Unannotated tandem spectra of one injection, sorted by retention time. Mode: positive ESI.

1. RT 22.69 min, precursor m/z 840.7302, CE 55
Big peaks, 50-100%: [331.1692 243.2750 106.9938 704.1298 60.9126 70.0987]

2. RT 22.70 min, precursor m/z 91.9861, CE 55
Big peaks, 50-100%: [65.9217 79.3676 62.5603 61.8646 61.2331]

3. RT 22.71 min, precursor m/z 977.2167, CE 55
Big peaks, 50-100%: [493.8379 440.9391 901.5720 341.0457 379.8669 139.1585 238.2934 125.0397]

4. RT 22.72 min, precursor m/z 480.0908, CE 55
Big peaks, 50-100%: [105.0984 170.2220 158.1243 153.1171]

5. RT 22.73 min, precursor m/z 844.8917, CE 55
Big peaks, 50-100%: [789.3008 780.7461 535.9307 196.2216 74.9827]

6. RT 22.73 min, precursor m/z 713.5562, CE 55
Big peaks, 50-100%: [244.1545 151.1496 135.8479 119.0480]

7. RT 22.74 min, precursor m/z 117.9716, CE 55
Big peaks, 50-100%: [101.0032 84.3672 100.3576 94.4076 75.1640 71.6522 71.4271 52.3689]

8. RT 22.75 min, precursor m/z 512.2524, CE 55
Big peaks, 50-100%: [307.4711 415.7819 64.4576 158.4140 98.4446 51.4417]

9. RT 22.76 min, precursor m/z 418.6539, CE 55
Big peaks, 50-100%: [323.9404 175.4561 197.2474 87.3290 116.4259 269.7292 117.2527 51.7717 184.6149]

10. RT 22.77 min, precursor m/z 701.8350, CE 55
Big peaks, 50-100%: [343.2397 468.6125 170.7434 228.3135 140.5830 69.4188 60.6679]

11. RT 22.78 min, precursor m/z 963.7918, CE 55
Big peaks, 50-100%: [731.6830 550.5877 502.0916 189.6631 75.2967 75.1888 86.5656]

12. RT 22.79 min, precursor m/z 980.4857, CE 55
Big peaks, 50-100%: [246.9492 412.1972 156.7462 288.6069 100.5265 277.3753 206.6337 205.8853 77.2919 139.3566 115.8017]

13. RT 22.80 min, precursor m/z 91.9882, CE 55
Big peaks, 50-100%: [89.4802 64.5389 72.0654 76.8611]

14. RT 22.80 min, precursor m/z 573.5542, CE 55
Big peaks, 50-100%: [436.4139 204.0042 307.8198 185.1729 60.0909]

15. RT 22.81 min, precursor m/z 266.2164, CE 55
Big peaks, 50-100%: [250.8129 212.2478 74.7597 94.6764 59.7490 54.9239]

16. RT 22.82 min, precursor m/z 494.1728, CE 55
Big peaks, 50-100%: [199.2074 266.0209 71.9466 159.1119 233.7517 184.9443 162.2084]

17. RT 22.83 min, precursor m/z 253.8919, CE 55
Big peaks, 50-100%: [77.3782 147.5823 55.5425 59.9519]

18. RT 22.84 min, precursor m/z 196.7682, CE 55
Big peaks, 50-100%: [128.8639 137.0225 79.6820 81.9166 130.7915 135.2072 54.3877]

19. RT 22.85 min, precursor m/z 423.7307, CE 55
Big peaks, 50-100%: [267.4939 279.4424 111.6257 120.7493 97.9545 111.0981 237.0820 58.8040 53.8910 69.2471]

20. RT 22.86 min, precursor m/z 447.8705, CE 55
Big peaks, 50-100%: [188.6413 304.5340 301.1404 291.4559 228.8468 238.9721 74.8122 58.5315 71.7093 51.8063]

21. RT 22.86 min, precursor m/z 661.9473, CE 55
Big peaks, 50-100%: [526.4323 328.2787 71.0757 63.0073]

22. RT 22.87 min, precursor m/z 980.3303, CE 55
Big peaks, 50-100%: [682.9836 265.1389 334.2716 155.1461]

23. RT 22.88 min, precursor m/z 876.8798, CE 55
Big peaks, 50-100%: [85.1488 66.6229 69.9933 153.6067 71.4857 61.6579]

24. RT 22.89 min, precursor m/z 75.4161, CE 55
Big peaks, 50-100%: [60.3218 53.8570 68.6223]

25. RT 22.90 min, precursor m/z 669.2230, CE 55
Big peaks, 50-100%: [439.7502 625.4183 294.9566 605.0323 107.0720 66.8956]

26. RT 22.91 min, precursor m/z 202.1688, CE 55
Big peaks, 50-100%: [139.7971 54.4613]

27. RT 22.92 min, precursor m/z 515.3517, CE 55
Big peaks, 50-100%: [347.0438 272.9633 197.7744 81.1506 104.7006 56.2402 50.6477 64.8756 51.5307 50.2679]

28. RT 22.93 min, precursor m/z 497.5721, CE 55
Big peaks, 50-100%: [386.1827 365.1225 229.7961 78.0205 217.0289 159.9321]

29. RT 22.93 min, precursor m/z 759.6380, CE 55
Big peaks, 50-100%: [614.3115 577.3391 585.8351 84.9478 129.1692 81.0882]

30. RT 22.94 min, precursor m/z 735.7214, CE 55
Big peaks, 50-100%: [325.1152 593.5273 455.6553 97.9193 165.0367]

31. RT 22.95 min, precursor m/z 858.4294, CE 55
Big peaks, 50-100%: [450.3694 70.0670 182.2052 60.0845]

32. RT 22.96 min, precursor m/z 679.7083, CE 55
Big peaks, 50-100%: [221.0364 511.3433 100.1100 84.1146 80.0791]

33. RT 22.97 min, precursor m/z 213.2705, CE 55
Big peaks, 50-100%: [130.1675 148.8627 85.1663 83.5084 55.4866 69.9127 59.3359 88.3827]

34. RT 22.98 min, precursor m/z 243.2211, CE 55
Big peaks, 50-100%: [128.5646 113.4301 71.1258 55.8067]

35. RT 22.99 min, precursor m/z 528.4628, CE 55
Big peaks, 50-100%: [491.5295 118.0926 80.9742 84.8764]

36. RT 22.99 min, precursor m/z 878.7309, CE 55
Big peaks, 50-100%: [734.8317 872.7778 477.8169 561.6619 95.0863 747.9136 147.9058 189.8020]

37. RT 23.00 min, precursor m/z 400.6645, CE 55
Big peaks, 50-100%: [394.1129 121.9125 225.1368 106.8813 87.1134 139.1445]

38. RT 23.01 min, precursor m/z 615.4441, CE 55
Big peaks, 50-100%: [65.1930 79.4157 110.9980 56.0453 74.7386 90.3497 99.2866 133.5684 58.1113 58.3517 90.6193 56.5465 59.7458]

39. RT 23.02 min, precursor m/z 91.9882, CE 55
Big peaks, 50-100%: [60.2349 72.0637 78.5502 59.3895 62.6973 59.2484]

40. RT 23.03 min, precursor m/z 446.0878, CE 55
Big peaks, 50-100%: [289.0883 331.2397 143.9038 157.9399 63.9503]

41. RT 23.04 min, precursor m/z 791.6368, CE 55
Big peaks, 50-100%: [209.2216 210.4031 185.4122 86.0035 103.4491 91.7162 56.5131]

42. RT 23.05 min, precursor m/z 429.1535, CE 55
Big peaks, 50-100%: [169.0705 340.2569 129.9745 301.0489 364.0587]

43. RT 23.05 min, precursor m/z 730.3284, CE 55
Big peaks, 50-100%: [684.4001 456.8824 234.8634 164.8380 135.0522 72.8857 70.9401 51.8946]

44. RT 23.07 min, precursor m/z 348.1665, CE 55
Big peaks, 50-100%: [288.0131 262.1284 189.0396 128.9740]

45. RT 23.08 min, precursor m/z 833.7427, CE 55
Big peaks, 50-100%: [485.5591 225.8420 316.0166 80.7542 141.5444 100.7056 64.3382]

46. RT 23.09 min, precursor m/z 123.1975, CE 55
Big peaks, 50-100%: [118.3676 91.3320 111.2827 50.0649 51.7781]

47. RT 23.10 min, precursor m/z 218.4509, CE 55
Big peaks, 50-100%: [96.5365 57.6225]

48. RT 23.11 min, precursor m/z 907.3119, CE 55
Big peaks, 50-100%: [323.5122 276.3830 95.2289 239.4507 80.2848 178.8482 96.0256 138.8695 97.1403]

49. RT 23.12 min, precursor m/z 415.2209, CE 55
Big peaks, 50-100%: [289.8486 93.1054 305.0657 388.4067]

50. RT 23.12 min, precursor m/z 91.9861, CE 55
Big peaks, 50-100%: [58.8763 52.3542 65.7816 58.5419]

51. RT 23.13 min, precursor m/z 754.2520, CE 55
Big peaks, 50-100%: [116.8830 428.2789 300.1216 56.9688 60.0507]

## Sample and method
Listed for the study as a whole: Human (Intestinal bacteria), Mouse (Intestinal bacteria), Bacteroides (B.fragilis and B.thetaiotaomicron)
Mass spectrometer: Thermo Q-Exactive HF
Preparation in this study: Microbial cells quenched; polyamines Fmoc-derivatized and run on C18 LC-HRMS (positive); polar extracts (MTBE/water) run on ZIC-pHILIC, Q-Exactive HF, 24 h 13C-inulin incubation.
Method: Fmoc-derivatization-LC-HRMS
Material: microbial cells
Treatment: 13C-labelled inulin tracer
Time: 24 h
Sample: sample source: mouse feces
Study: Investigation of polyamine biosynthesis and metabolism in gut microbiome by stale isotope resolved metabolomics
